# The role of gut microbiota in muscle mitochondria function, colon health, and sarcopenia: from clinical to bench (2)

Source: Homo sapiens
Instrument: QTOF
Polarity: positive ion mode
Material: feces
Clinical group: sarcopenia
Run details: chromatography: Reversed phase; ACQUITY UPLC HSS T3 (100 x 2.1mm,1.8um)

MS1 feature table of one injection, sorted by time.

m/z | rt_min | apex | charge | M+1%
238.071 | 2.18 | 9.4e2 | - | -
251.211 | 2.18 | 6.1e2 | - | -
342.201 | 2.18 | 5.8e2 | - | -
253.116 | 2.18 | 5.4e2 | - | -
218.102 | 2.18 | 4.8e2 | - | -
100.944 | 2.18 | 3.8e2 | - | -
238.166 | 2.18 | 3.7e2 | - | -
299.113 | 2.18 | 3.5e2 | - | -
130.050 | 2.18 | 3.4e2 | - | -
148.112 | 2.18 | 3.4e2 | - | -
200.022 | 2.18 | 2.7e2 | - | -
217.064 | 2.19 | 1.3e3 | - | -
289.120 | 2.19 | 4.8e2 | - | -
306.133 | 2.19 | 4.7e2 | - | -
238.107 | 2.19 | 3.3e2 | - | -
183.102 | 2.19 | 3.2e2 | - | -
224.150 | 2.19 | 3.2e2 | - | -
79.055 | 2.19 | 2.9e2 | - | -
116.071 | 2.20 | 1.0e3 | - | -
141.091 | 2.20 | 6.8e2 | - | -
228.069 | 2.20 | 6.3e2 | - | -
268.119 | 2.20 | 6.1e2 | - | -
213.121 | 2.20 | 4.6e2 | - | -
84.045 | 2.20 | 4.3e2 | - | -
113.071 | 2.20 | 3.4e2 | - | -
272.937 | 2.20 | 3.4e2 | - | -
137.060 | 2.21 | 7.6e2 | - | -
523.221 | 2.21 | 6.5e2 | - | -
160.134 | 2.21 | 5.0e2 | - | -
177.948 | 2.21 | 4.8e2 | - | -
213.073 | 2.21 | 4.5e2 | - | -
221.129 | 2.21 | 4.2e2 | - | -
309.146 | 2.21 | 4.1e2 | - | -
83.050 | 2.21 | 4.1e2 | - | -
167.106 | 2.21 | 3.6e2 | - | -
195.064 | 2.21 | 3.2e2 | - | -
263.102 | 2.21 | 2.9e2 | - | -
142.954 | 2.21 | 2.9e2 | - | -
230.081 | 2.22 | 1.4e3 | 1 | 23
111.044 | 2.22 | 8.0e2 | - | -
95.061 | 2.22 | 6.4e2 | - | -
97.065 | 2.22 | 6.2e2 | - | -
311.117 | 2.22 | 5.6e2 | - | -
112.087 | 2.22 | 5.4e2 | - | -
225.073 | 2.22 | 4.7e2 | - | -
194.038 | 2.22 | 4.5e2 | - | -
91.055 | 2.22 | 4.0e2 | - | -
139.075 | 2.22 | 3.8e2 | - | -
197.080 | 2.22 | 3.6e2 | - | -
308.109 | 2.22 | 3.5e2 | - | -
293.151 | 2.22 | 3.3e2 | - | -
318.165 | 2.22 | 2.9e2 | - | -
77.039 | 2.22 | 2.7e2 | - | -
195.111 | 2.23 | 4.0e2 | - | -
109.064 | 2.23 | 4.0e2 | - | -
308.196 | 2.23 | 4.0e2 | - | -
264.122 | 2.23 | 5.8e2 | - | -
74.932 | 2.23 | 2.7e2 | - | -
251.138 | 2.24 | 6.2e2 | - | -
283.120 | 2.24 | 5.6e2 | - | -
230.101 | 2.24 | 4.5e2 | - | -
181.086 | 2.24 | 4.1e2 | - | -
222.076 | 2.24 | 3.3e2 | - | -
215.091 | 2.24 | 3.2e2 | - | -
321.106 | 2.25 | 6.8e2 | - | -
595.192 | 2.25 | 5.4e2 | - | -
143.117 | 2.25 | 5.3e2 | - | -
280.118 | 2.25 | 4.9e2 | - | -
136.076 | 2.25 | 3.9e2 | - | -
346.196 | 2.25 | 3.9e2 | - | -
314.087 | 2.25 | 3.7e2 | - | -
288.191 | 2.25 | 3.5e2 | - | -
193.091 | 2.25 | 3.2e2 | - | -
265.155 | 2.25 | 3.1e2 | - | -
253.111 | 2.25 | 3.0e2 | - | -
271.081 | 2.25 | 2.7e2 | - | -
126.091 | 2.26 | 1.6e3 | - | -
207.111 | 2.26 | 1.5e3 | - | -
302.138 | 2.26 | 1.4e3 | - | -
299.123 | 2.26 | 1.3e3 | - | -
203.175 | 2.26 | 1.3e3 | - | -
260.052 | 2.26 | 1.2e3 | - | -
142.976 | 2.26 | 1.1e3 | - | -
208.060 | 2.26 | 5.9e2 | - | -
201.103 | 2.26 | 3.8e2 | - | -
243.080 | 2.27 | 8.2e2 | - | -
162.055 | 2.27 | 7.3e2 | - | -
98.060 | 2.27 | 4.1e2 | - | -
263.140 | 2.27 | 3.6e2 | - | -
435.170 | 2.28 | 1.4e3 | 1 | 23
128.107 | 2.28 | 1.1e3 | - | -
270.134 | 2.28 | 7.7e2 | - | -
235.144 | 2.28 | 6.3e2 | - | -
208.133 | 2.28 | 5.7e2 | - | -
203.085 | 2.28 | 5.7e2 | - | -
219.113 | 2.28 | 5.2e2 | - | -
223.144 | 2.28 | 4.9e2 | - | -
336.126 | 2.28 | 4.5e2 | - | -
301.123 | 2.28 | 3.6e2 | - | -
281.150 | 2.28 | 3.4e2 | - | -
